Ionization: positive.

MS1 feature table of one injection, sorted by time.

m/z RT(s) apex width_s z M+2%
592.557 762 3.0e0 2 - -
113.967 763 5.0e1 7 - -
149.990 763 1.0e1 4 - -
147.003 763 3.0e0 3 - -
101.064 763 1.6e1 5 - -
293.878 763 4.1e0 4 - -
115.966 764 3.5e1 3 - -
108.021 764 9.1e0 3 - -
556.426 764 2.3e1 5 - -
100.013 765 2.4e1 8 - -
139.021 765 9.1e0 5 - -
468.396 765 6.9e1 4 - -
110.020 765 3.9e1 3 - -
108.962 765 1.4e1 4 - -
364.332 765 8.1e0 4 - -
101.960 765 4.1e0 7 - -
243.890 766 2.5e1 5 - -
124.959 766 1.6e1 9 - -
103.961 766 4.1e0 4 - -
451.370 767 2.7e1 4 - -
524.292 767 2.4e1 5 - -
141.970 767 8.9e1 3 - -
553.289 767 3.0e0 5 - -
223.993 768 5.0e1 7 - -
140.995 768 4.4e1 4 - -
155.967 768 1.1e1 4 - -
114.077 768 9.6e0 7 - -
518.373 768 9.1e0 4 - -
110.516 768 8.1e0 4 - -
100.509 768 6.5e1 43 - -
158.967 768 5.6e1 8 - -
137.963 768 2.0e1 4 - -
284.914 768 1.3e1 5 - -
363.309 769 2.8e1 5 - -
415.248 769 1.9e1 5 - -
179.003 769 1.6e1 7 - -
254.909 769 9.1e0 5 - -
101.503 769 7.5e0 4 - -
551.227 769 4.1e0 4 - -
200.996 770 6.1e0 3 - -
